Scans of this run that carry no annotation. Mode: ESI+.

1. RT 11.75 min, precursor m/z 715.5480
138.065 ... 13.1; 158.968 ... 31.3; 221.965 ... 13.4; 226.955 ... 49.9; 230.934 ... 17.3; 242.927 ... 20.4; 265.968 ... 17.6; 270.974 ... 15.5; 285.103 ... 16.7; 294.939 ... 19.8; 299.175 ... 18.2; 309.126 ... 13.4; 310.924 ... 14.6; 336.921 ... 19.5; 354.262 ... 13.1; 362.928 ... 22.2; 363.294 ... 20.1; 363.932 ... 15.5; 375.959 ... 14.9; 378.915 ... 14.0; 446.912 ... 14.6; 448.944 ... 15.2; 470.932 ... 14.0; 488.858 ... 15.5; 512.985 ... 17.0; 540.795 ... 14.3; 577.870 ... 16.4; 607.574 ... 13.4; 645.525 ... 14.3; 647.561 ... 100.0; 647.706 ... 21.9; 647.807 ... 13.1; 648.562 ... 56.8; 649.568 ... 14.0; 692.830 ... 18.8; 712.672 ... 15.8

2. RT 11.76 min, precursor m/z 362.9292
90.975 ... 17.8; 142.012 ... 9.3; 158.964 ... 100.0; 160.019 ... 4.9; 161.187 ... 4.4; 173.151 ... 6.8; 226.953 ... 13.1; 230.067 ... 14.5; 231.068 ... 9.3; 233.117 ... 15.1; 240.051 ... 14.2; 242.013 ... 13.7; 282.870 ... 15.9; 319.207 ... 17.5; 335.175 ... 12.9; 361.169 ... 16.7; 361.207 ... 16.2

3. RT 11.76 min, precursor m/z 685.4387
129.988 ... 10.2; 136.045 ... 12.9; 226.956 ... 36.2; 227.951 ... 17.0; 265.957 ... 24.5; 270.984 ... 14.1; 273.931 ... 10.7; 327.240 ... 10.4; 342.307 ... 11.9; 343.139 ... 14.1; 344.934 ... 10.4; 362.920 ... 15.8; 407.974 ... 11.7; 420.902 ... 15.3; 430.916 ... 11.4; 482.831 ... 11.4; 482.910 ... 13.8; 508.860 ... 10.9; 512.314 ... 10.9; 530.862 ... 11.9; 538.128 ... 16.3; 586.870 ... 13.8; 595.309 ... 10.7; 617.484 ... 13.1; 619.330 ... 10.4; 619.532 ... 94.9; 619.613 ... 12.9; 620.470 ... 11.9; 620.540 ... 49.5; 621.535 ... 11.4; 647.559 ... 12.1; 651.439 ... 11.7; 680.782 ... 11.2; 683.467 ... 13.6; 683.610 ... 12.4; 685.432 ... 100.0

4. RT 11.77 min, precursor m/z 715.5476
107.965 ... 9.0; 158.966 ... 11.2; 218.916 ... 10.2; 226.954 ... 10.7; 265.965 ... 10.9; 323.087 ... 7.1; 342.996 ... 9.2; 372.966 ... 9.3; 375.940 ... 16.4; 376.971 ... 8.5; 378.892 ... 7.3; 430.921 ... 8.6; 431.924 ... 8.8; 438.922 ... 8.6; 440.955 ... 9.2; 443.931 ... 10.9; 446.892 ... 6.9; 447.915 ... 7.1; 472.907 ... 7.3; 511.913 ... 6.9; 514.894 ... 9.7; 582.410 ... 8.0; 608.886 ... 7.8; 624.843 ... 8.0; 634.333 ... 10.2; 646.486 ... 9.0; 647.563 ... 100.0; 647.676 ... 8.6; 648.370 ... 9.7; 648.471 ... 8.6; 648.568 ... 35.3; 649.563 ... 22.7; 649.663 ... 9.2; 649.789 ... 7.8; 650.572 ... 10.2; 713.527 ... 7.6

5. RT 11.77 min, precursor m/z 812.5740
120.081 ... 4.1; 125.002 ... 4.4; 134.100 ... 5.4; 135.002 ... 4.7; 135.109 ... 4.2; 150.128 ... 100.0; 151.132 ... 9.2; 152.133 ... 4.1; 164.936 ... 4.9; 198.968 ... 7.8; 200.955 ... 9.8; 201.057 ... 5.1; 226.955 ... 18.8; 244.079 ... 5.7; 265.964 ... 10.7; 294.939 ... 5.6; 295.117 ... 4.3; 336.935 ... 16.1; 362.924 ... 7.3; 364.931 ... 5.1; 379.932 ... 4.3; 401.946 ... 8.8; 402.941 ... 4.4; 404.920 ... 10.2; 406.952 ... 4.9; 430.920 ... 4.8; 430.965 ... 4.6; 472.918 ... 4.6; 498.885 ... 4.5; 537.908 ... 4.8; 566.894 ... 4.6; 570.873 ... 4.5; 638.857 ... 4.2; 650.867 ... 4.2; 706.851 ... 5.0; 807.098 ... 5.2

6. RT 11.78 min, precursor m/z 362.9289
90.975 ... 20.9; 158.964 ... 100.0; 160.970 ... 11.4; 162.900 ... 5.1; 226.951 ... 39.7; 232.064 ... 14.6; 240.044 ... 17.7; 241.060 ... 10.3; 242.059 ... 13.4; 247.126 ... 7.1; 268.304 ... 9.7; 349.153 ... 12.9; 361.184 ... 13.1

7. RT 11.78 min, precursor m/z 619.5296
158.967 ... 9.7; 197.976 ... 10.2; 200.961 ... 7.7; 218.925 ... 8.5; 226.949 ... 23.2; 230.928 ... 9.6; 239.000 ... 7.5; 239.971 ... 12.3; 265.969 ... 7.2; 269.943 ... 6.7; 270.974 ... 9.0; 282.318 ... 7.7; 289.150 ... 7.0; 306.162 ... 8.2; 311.159 ... 8.7; 312.329 ... 7.8; 313.271 ... 10.6; 314.266 ... 8.2; 326.157 ... 8.9; 330.260 ... 8.0; 341.306 ... 8.5; 345.218 ... 7.3; 363.285 ... 8.2; 366.898 ... 7.5; 371.177 ... 7.5; 401.943 ... 8.0; 439.844 ... 7.7; 450.256 ... 11.8; 471.934 ... 8.2; 477.254 ... 10.4; 482.542 ... 7.0; 518.581 ... 7.2; 553.386 ... 8.9; 567.578 ... 8.0; 617.336 ... 7.8; 619.529 ... 100.0

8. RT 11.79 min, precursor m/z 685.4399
158.963 ... 14.5; 221.974 ... 7.0; 226.953 ... 16.1; 242.930 ... 9.1; 275.118 ... 9.6; 283.128 ... 7.3; 298.910 ... 7.2; 337.935 ... 8.9; 341.008 ... 6.8; 341.310 ... 7.8; 342.878 ... 9.7; 352.921 ... 6.5; 353.263 ... 6.5; 377.817 ... 5.4; 379.273 ... 7.0; 394.890 ... 7.2; 404.917 ... 8.9; 418.994 ... 6.4; 444.892 ... 5.9; 459.902 ... 7.2; 483.531 ... 5.4; 488.880 ... 5.3; 552.343 ... 6.8; 569.457 ... 9.1; 600.877 ... 6.8; 619.530 ... 100.0; 619.950 ... 5.7; 620.538 ... 16.9; 620.946 ... 5.3; 621.546 ... 5.6; 639.189 ... 7.0; 675.786 ... 6.1; 683.095 ... 7.3; 683.662 ... 7.6; 685.434 ... 53.5

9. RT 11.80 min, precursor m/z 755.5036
158.962 ... 37.1; 184.073 ... 39.4; 200.952 ... 11.6; 210.985 ... 14.5; 226.953 ... 39.1; 230.934 ... 11.9; 265.962 ... 15.1; 304.969 ... 12.5; 305.101 ... 12.2; 307.131 ... 15.1; 307.190 ... 13.0; 309.998 ... 11.9; 336.930 ... 13.9; 345.215 ... 12.8; 361.271 ... 12.5; 362.938 ... 12.8; 378.897 ... 11.6; 391.935 ... 14.8; 411.879 ... 14.5; 430.926 ... 12.8; 440.921 ... 14.2; 498.894 ... 11.6; 502.869 ... 13.9; 610.059 ... 11.3; 619.524 ... 100.0; 620.525 ... 30.2; 621.531 ... 17.7; 642.853 ... 14.2; 647.546 ... 20.0; 685.441 ... 30.4; 689.612 ... 11.3; 710.374 ... 13.9; 711.375 ... 12.2; 711.488 ... 12.2; 712.380 ... 14.5; 718.843 ... 13.0

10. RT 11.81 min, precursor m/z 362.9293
90.975 ... 18.2; 122.097 ... 40.5; 158.082 ... 33.9; 158.965 ... 100.0; 212.048 ... 27.3; 226.952 ... 90.9; 228.287 ... 9.1; 228.997 ... 38.0; 234.130 ... 44.6; 275.141 ... 22.3; 280.125 ... 52.1; 339.016 ... 19.8

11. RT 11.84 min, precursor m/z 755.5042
129.987 ... 26.6; 135.005 ... 11.4; 158.963 ... 20.2; 176.950 ... 9.3; 197.075 ... 8.0; 214.962 ... 8.9; 226.950 ... 23.8; 235.066 ... 7.9; 242.942 ... 7.9; 270.979 ... 11.8; 336.929 ... 9.5; 355.890 ... 7.7; 381.295 ... 7.9; 398.880 ... 9.5; 400.878 ... 9.5; 430.935 ... 7.9; 441.101 ... 9.6; 461.889 ... 10.7; 496.323 ... 10.5; 540.897 ... 10.4; 556.842 ... 11.6; 587.541 ... 7.7; 600.911 ... 7.9; 619.534 ... 100.0; 620.531 ... 22.3; 620.580 ... 13.9; 621.531 ... 20.9; 686.428 ... 8.6; 692.841 ... 8.6; 710.453 ... 8.4; 711.378 ... 9.8; 712.378 ... 14.5; 719.991 ... 11.4; 753.516 ... 7.7; 753.770 ... 11.6; 755.514 ... 7.7

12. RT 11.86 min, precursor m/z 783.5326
122.098 ... 25.5; 136.045 ... 10.1; 146.981 ... 13.4; 158.962 ... 10.5; 158.987 ... 14.3; 184.089 ... 14.3; 200.958 ... 11.9; 226.957 ... 26.1; 242.930 ... 10.8; 243.936 ... 9.4; 285.127 ... 11.2; 309.998 ... 9.7; 310.914 ... 13.8; 333.952 ... 12.3; 336.928 ... 12.5; 362.938 ... 11.0; 363.287 ... 11.4; 375.945 ... 12.5; 378.926 ... 28.6; 404.913 ... 10.5; 430.927 ... 13.4; 441.241 ... 14.5; 441.310 ... 9.7; 446.896 ... 10.5; 453.158 ... 10.1; 488.841 ... 11.6; 516.838 ... 10.8; 534.848 ... 13.6; 607.393 ... 9.7; 619.522 ... 10.1; 647.567 ... 100.0; 648.559 ... 41.7; 649.570 ... 10.3; 770.798 ... 11.2; 780.517 ... 10.8; 781.530 ... 11.4

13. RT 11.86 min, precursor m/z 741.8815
129.990 ... 23.7; 158.964 ... 29.5; 174.936 ... 24.6; 200.952 ... 68.1; 226.953 ... 100.0; 265.965 ... 92.3; 266.965 ... 26.1; 270.984 ... 23.2; 294.943 ... 24.6; 336.928 ... 36.2; 337.928 ... 20.8; 338.986 ... 22.2; 362.926 ... 25.6; 378.924 ... 26.6; 381.299 ... 35.7; 388.146 ... 23.7; 394.077 ... 44.0; 401.928 ... 43.0; 404.912 ... 53.6; 416.411 ... 28.5; 430.912 ... 34.8; 441.929 ... 25.1; 446.905 ... 31.4; 469.919 ... 26.1; 472.903 ... 36.7; 474.285 ... 30.9; 494.870 ... 24.6; 502.885 ... 23.2; 514.917 ... 22.2; 537.039 ... 26.1; 566.900 ... 21.7; 650.865 ... 25.1; 651.896 ... 25.6; 673.620 ... 26.6; 682.497 ... 21.3; 738.770 ... 22.7

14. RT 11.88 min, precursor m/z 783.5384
122.099 ... 10.9; 158.966 ... 17.2; 184.076 ... 17.2; 185.079 ... 10.3; 208.949 ... 8.5; 216.924 ... 11.6; 226.954 ... 17.2; 235.093 ... 10.7; 270.984 ... 8.9; 310.923 ... 10.7; 354.903 ... 11.0; 362.932 ... 11.2; 366.907 ... 10.5; 378.927 ... 11.6; 401.931 ... 12.4; 404.917 ... 9.1; 430.910 ... 8.7; 443.944 ... 9.1; 447.906 ... 16.9; 448.948 ... 8.5; 488.863 ... 10.5; 514.894 ... 10.9; 540.883 ... 9.9; 544.871 ... 9.9; 598.489 ... 9.9; 608.865 ... 10.3; 647.412 ... 9.7; 647.559 ... 100.0; 647.665 ... 8.9; 648.566 ... 27.7; 649.584 ... 13.6; 668.814 ... 8.5; 680.839 ... 9.3; 683.667 ... 10.3; 781.477 ... 9.5; 783.548 ... 8.9

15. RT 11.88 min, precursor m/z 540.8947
115.897 ... 11.7; 129.990 ... 58.8; 135.005 ... 27.6; 136.112 ... 19.2; 158.970 ... 16.2; 174.957 ... 12.0; 189.957 ... 4.8; 195.024 ... 19.2; 195.096 ... 17.1; 197.975 ... 17.1; 198.954 ... 10.2; 200.952 ... 100.0; 214.956 ... 12.6; 225.006 ... 4.8; 226.950 ... 22.5; 233.178 ... 18.3; 247.201 ... 13.2; 254.282 ... 16.2; 265.964 ... 22.8; 266.963 ... 17.7; 270.983 ... 11.4; 277.142 ... 12.0; 282.318 ... 10.8; 332.201 ... 10.5; 336.930 ... 14.4; 339.257 ... 9.6; 450.505 ... 15.3; 471.402 ... 11.7; 481.935 ... 8.7; 483.303 ... 9.6; 483.338 ... 6.0; 502.349 ... 12.0; 538.086 ... 9.3; 538.331 ... 9.3; 538.520 ... 4.5; 539.259 ... 4.5

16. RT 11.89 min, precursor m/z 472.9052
129.995 ... 31.7; 135.008 ... 15.1; 158.961 ... 9.5; 200.953 ... 100.0; 201.963 ... 33.3; 203.241 ... 4.0; 226.954 ... 17.5; 265.974 ... 19.4; 266.960 ... 10.7; 267.972 ... 23.0; 270.976 ... 21.4; 277.191 ... 23.8; 335.135 ... 20.2; 336.058 ... 17.1; 350.888 ... 23.4; 357.860 ... 19.8; 362.930 ... 13.1; 404.384 ... 15.9; 404.921 ... 15.1; 406.083 ... 9.9; 407.235 ... 9.9; 448.944 ... 13.5; 470.323 ... 18.7; 470.396 ... 15.5; 470.526 ... 16.3; 471.143 ... 9.1; 471.319 ... 17.5; 471.368 ... 25.0

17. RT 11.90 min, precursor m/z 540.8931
129.986 ... 16.0; 131.992 ... 14.9; 135.002 ... 49.6; 137.059 ... 15.6; 158.961 ... 36.2; 197.972 ... 17.7; 200.954 ... 100.0; 201.958 ... 20.2; 202.994 ... 13.5; 211.087 ... 17.7; 223.126 ... 14.2; 226.956 ... 36.5; 230.938 ... 14.2; 242.930 ... 17.7; 254.276 ... 8.9; 270.979 ... 16.3; 273.187 ... 9.2; 277.148 ... 13.1; 282.278 ... 32.6; 294.932 ... 30.9; 295.144 ... 16.0; 299.123 ... 18.4; 377.210 ... 14.9; 379.355 ... 8.2; 383.042 ... 9.9; 451.245 ... 15.2; 454.811 ... 14.2; 459.304 ... 15.2; 475.417 ... 19.9; 492.554 ... 14.9; 493.565 ... 16.7; 499.836 ... 7.1; 513.815 ... 16.7; 520.028 ... 9.2; 538.602 ... 23.0; 539.176 ... 7.4

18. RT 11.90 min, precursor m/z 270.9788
135.001 ... 100.0; 222.859 ... 66.1; 240.100 ... 29.5; 257.118 ... 42.8

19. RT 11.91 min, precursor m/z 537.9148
129.985 ... 41.0; 130.992 ... 43.2; 137.054 ... 16.2; 140.959 ... 17.7; 158.964 ... 42.8; 162.946 ... 19.5; 175.041 ... 13.9; 197.976 ... 41.4; 200.954 ... 100.0; 206.148 ... 11.7; 223.974 ... 15.4; 226.950 ... 15.4; 240.291 ... 27.4; 246.904 ... 13.9; 254.284 ... 17.7; 265.963 ... 53.4; 266.973 ... 13.9; 282.273 ... 16.5; 282.314 ... 49.6; 286.025 ... 24.4; 290.207 ... 20.3; 298.931 ... 19.5; 299.929 ... 20.3; 304.892 ... 10.9; 309.168 ... 14.7; 310.923 ... 13.5; 333.131 ... 20.3; 379.909 ... 15.4; 456.787 ... 21.4; 464.351 ... 12.0; 469.369 ... 12.8; 483.557 ... 11.7; 492.566 ... 26.7; 535.305 ... 16.5; 536.333 ... 33.4; 536.393 ... 17.7

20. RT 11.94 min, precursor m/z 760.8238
135.005 ... 39.0; 158.965 ... 51.8; 174.949 ... 34.7; 184.075 ... 70.2; 200.952 ... 32.6; 216.919 ... 46.1; 217.930 ... 35.4; 226.953 ... 94.3; 242.931 ... 40.4; 265.965 ... 45.4; 268.963 ... 34.7; 270.985 ... 61.0; 287.964 ... 35.4; 294.947 ... 39.0; 310.134 ... 30.5; 336.925 ... 29.1; 347.285 ... 38.3; 352.912 ... 100.0; 354.895 ... 41.8; 362.917 ... 92.9; 367.246 ... 31.2; 404.926 ... 38.3; 420.895 ... 61.0; 421.903 ... 33.3; 422.887 ... 31.9; 430.912 ... 32.6; 466.866 ... 40.4; 472.860 ... 39.7; 480.307 ... 37.6; 488.896 ... 39.0; 492.897 ... 31.9; 546.819 ... 30.5; 554.464 ... 36.9; 649.555 ... 47.5; 676.867 ... 36.2; 727.116 ... 29.1

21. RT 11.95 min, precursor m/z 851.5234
90.975 ... 24.9; 158.966 ... 100.0; 184.079 ... 32.5; 200.957 ... 22.8; 226.007 ... 21.1; 226.954 ... 89.9; 228.952 ... 23.2; 242.931 ... 21.9; 251.169 ... 19.0; 294.939 ... 27.0; 363.936 ... 21.1; 381.287 ... 22.4; 395.917 ... 25.3; 401.927 ... 19.4; 430.923 ... 36.3; 440.896 ... 21.5; 446.905 ... 23.2; 447.919 ... 25.7; 451.173 ... 24.0; 514.865 ... 19.4; 514.948 ... 20.7; 521.154 ... 19.8; 534.859 ... 19.4; 571.853 ... 21.1; 582.879 ... 49.4; 583.914 ... 21.1; 588.482 ... 19.0; 602.827 ... 23.6; 604.850 ... 23.6; 608.880 ... 19.0; 623.080 ... 21.1; 647.562 ... 42.6; 648.567 ... 21.5; 649.612 ... 19.8; 652.837 ... 24.5; 718.838 ... 21.9

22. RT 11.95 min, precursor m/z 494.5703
122.921 ... 16.3; 158.964 ... 21.8; 173.096 ... 15.1; 200.952 ... 17.4; 227.035 ... 16.0; 240.921 ... 15.7; 242.911 ... 19.5; 247.204 ... 4.9; 251.116 ... 9.6; 253.968 ... 11.3; 253.994 ... 11.9; 267.213 ... 11.6; 279.196 ... 9.0; 290.885 ... 14.5; 338.386 ... 11.0; 347.185 ... 19.8; 361.271 ... 8.1; 370.871 ... 7.8; 407.219 ... 11.0; 441.837 ... 11.3; 452.480 ... 11.9; 479.517 ... 10.5; 491.295 ... 10.5; 494.570 ... 100.0

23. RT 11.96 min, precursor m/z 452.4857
123.042 ... 10.2; 158.969 ... 9.7; 162.938 ... 8.3; 194.091 ... 6.9; 207.061 ... 6.9; 213.165 ... 6.3; 228.235 ... 10.2; 230.931 ... 8.4; 246.076 ... 7.1; 251.100 ... 6.4; 256.268 ... 9.1; 265.106 ... 4.9; 271.125 ... 7.6; 323.180 ... 11.4; 340.850 ... 7.1; 449.066 ... 6.6; 449.505 ... 3.5; 452.488 ... 100.0

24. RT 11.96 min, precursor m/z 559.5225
129.988 ... 8.1; 135.005 ... 10.9; 158.966 ... 21.5; 211.089 ... 9.1; 216.920 ... 10.1; 216.944 ... 7.2; 218.151 ... 10.5; 218.923 ... 30.2; 226.948 ... 22.9; 240.921 ... 7.0; 243.125 ... 8.1; 244.894 ... 10.1; 251.116 ... 10.7; 253.147 ... 4.6; 261.148 ... 6.4; 285.117 ... 10.3; 287.943 ... 9.7; 308.923 ... 7.8; 314.887 ... 6.4; 336.948 ... 8.5; 338.236 ... 5.4; 357.164 ... 14.5; 362.930 ... 8.5; 366.907 ... 9.5; 426.243 ... 7.6; 487.377 ... 14.9; 490.272 ... 6.4; 526.360 ... 7.6; 530.372 ... 10.1; 530.858 ... 6.0; 551.768 ... 8.9; 555.462 ... 7.2; 555.753 ... 9.1; 556.589 ... 10.5; 557.538 ... 6.4; 559.519 ... 100.0

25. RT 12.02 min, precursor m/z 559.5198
119.007 ... 4.5; 135.002 ... 6.3; 140.961 ... 4.9; 150.127 ... 5.3; 158.966 ... 10.2; 161.020 ... 5.8; 162.940 ... 4.4; 163.943 ... 4.8; 197.970 ... 4.3; 216.925 ... 14.0; 217.925 ... 4.9; 218.915 ... 5.2; 219.269 ... 4.5; 226.953 ... 9.2; 235.188 ... 3.8; 265.959 ... 6.7; 270.978 ... 4.7; 273.190 ... 5.6; 293.140 ... 5.3; 294.942 ... 6.3; 298.938 ... 4.1; 301.213 ... 4.4; 308.909 ... 3.7; 330.897 ... 3.8; 354.873 ... 3.7; 419.193 ... 4.2; 438.188 ... 5.0; 459.889 ... 4.3; 479.932 ... 3.8; 519.257 ... 5.7; 529.327 ... 5.2; 547.308 ... 4.3; 557.420 ... 4.3; 557.460 ... 5.9; 557.504 ... 4.4; 559.518 ... 100.0

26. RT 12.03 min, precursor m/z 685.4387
150.130 ... 28.3; 153.058 ... 15.0; 158.059 ... 20.5; 158.965 ... 16.2; 174.949 ... 28.9; 216.944 ... 17.9; 226.951 ... 30.6; 243.939 ... 16.5; 268.937 ... 15.0; 276.926 ... 13.9; 295.123 ... 12.7; 296.993 ... 12.7; 301.859 ... 18.5; 306.977 ... 14.7; 309.984 ... 16.8; 313.092 ... 12.7; 328.321 ... 17.1; 328.353 ... 13.9; 352.904 ... 15.9; 354.412 ... 15.0; 376.903 ... 13.3; 381.295 ... 13.0; 401.934 ... 15.9; 404.472 ... 12.4; 404.917 ... 13.3; 412.206 ... 14.2; 430.916 ... 16.2; 498.916 ... 13.0; 530.890 ... 12.4; 541.498 ... 15.6; 617.460 ... 16.2; 619.521 ... 19.1; 621.407 ... 12.7; 669.689 ... 15.6; 683.620 ... 15.6; 685.440 ... 100.0

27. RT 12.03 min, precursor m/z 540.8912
107.971 ... 22.0; 129.990 ... 69.4; 132.989 ... 15.3; 135.004 ... 22.0; 147.005 ... 20.5; 155.964 ... 13.1; 158.963 ... 36.2; 181.083 ... 15.7; 196.015 ... 25.4; 197.975 ... 19.8; 200.955 ... 100.0; 203.000 ... 17.5; 221.974 ... 15.3; 223.090 ... 22.8; 225.953 ... 20.5; 226.951 ... 16.0; 255.293 ... 20.2; 265.977 ... 25.0; 266.989 ... 19.8; 281.299 ... 19.4; 282.273 ... 23.1; 282.316 ... 16.8; 284.287 ... 17.9; 284.331 ... 29.5; 314.905 ... 18.3; 336.919 ... 14.9; 336.956 ... 23.1; 350.102 ... 17.5; 352.321 ... 14.6; 380.429 ... 16.0; 403.197 ... 19.8; 407.251 ... 13.4; 492.560 ... 30.2; 516.078 ... 15.3; 538.423 ... 17.5; 538.599 ... 20.5

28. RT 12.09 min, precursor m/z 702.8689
150.127 ... 2.8; 158.965 ... 15.3; 159.964 ... 3.3; 165.081 ... 3.9; 184.073 ... 3.3; 202.991 ... 3.3; 226.954 ... 100.0; 227.956 ... 3.1; 228.961 ... 3.3; 244.975 ... 2.9; 249.162 ... 3.4; 286.998 ... 2.7; 294.129 ... 3.6; 294.942 ... 6.9; 295.945 ... 3.1; 309.210 ... 3.0; 309.994 ... 4.2; 337.270 ... 2.6; 354.884 ... 3.1; 362.930 ... 47.6; 363.938 ... 3.0; 365.060 ... 2.8; 367.071 ... 2.8; 405.257 ... 3.1; 430.913 ... 9.9; 431.926 ... 3.5; 432.916 ... 3.7; 498.907 ... 4.6; 509.251 ... 2.8; 561.525 ... 2.9; 570.858 ... 2.8; 588.547 ... 3.3; 588.805 ... 2.8; 632.570 ... 2.9; 635.909 ... 2.8; 673.754 ... 2.9

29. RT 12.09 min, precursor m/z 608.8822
132.987 ... 15.6; 135.004 ... 36.8; 148.932 ... 16.1; 158.966 ... 22.7; 197.978 ... 26.4; 200.954 ... 100.0; 201.949 ... 12.6; 202.957 ... 10.6; 226.951 ... 24.7; 228.951 ... 15.1; 264.125 ... 11.8; 266.961 ... 10.6; 267.965 ... 13.9; 268.939 ... 11.8; 269.999 ... 16.6; 270.979 ... 13.4; 271.069 ... 16.4; 290.149 ... 15.4; 312.360 ... 10.8; 329.255 ... 16.1; 333.207 ... 10.6; 336.931 ... 39.3; 337.935 ... 11.3; 411.237 ... 11.6; 420.882 ... 10.8; 422.222 ... 14.4; 422.361 ... 11.6; 449.939 ... 10.3; 474.861 ... 11.1; 495.113 ... 11.6; 520.591 ... 15.1; 544.865 ... 11.3; 552.558 ... 11.1; 580.797 ... 11.8; 605.427 ... 12.1; 606.456 ... 11.8

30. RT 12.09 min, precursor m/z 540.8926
123.045 ... 9.0; 129.986 ... 10.9; 132.989 ... 10.1; 135.004 ... 30.6; 158.964 ... 15.5; 163.078 ... 13.6; 197.978 ... 10.1; 198.985 ... 10.5; 199.988 ... 13.2; 200.954 ... 100.0; 202.986 ... 6.7; 226.950 ... 21.2; 253.103 ... 8.2; 254.282 ... 7.8; 255.938 ... 9.0; 265.961 ... 8.0; 270.022 ... 12.4; 282.320 ... 10.5; 336.923 ... 12.0; 337.040 ... 10.5; 337.935 ... 7.8; 366.914 ... 9.2; 407.150 ... 12.4; 433.336 ... 8.6; 465.510 ... 6.5; 469.309 ... 9.6; 472.942 ... 6.7; 488.867 ... 8.2; 492.818 ... 10.3; 493.547 ... 10.1; 503.813 ... 8.4; 521.581 ... 5.7; 537.477 ... 6.7; 538.275 ... 5.9; 538.614 ... 7.6; 539.176 ... 11.5

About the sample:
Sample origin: Homo sapiens
Mass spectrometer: maXis
Preparation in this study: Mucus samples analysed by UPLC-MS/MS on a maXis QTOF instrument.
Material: sinus mucus
Data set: CF sinusitis samples
Accession: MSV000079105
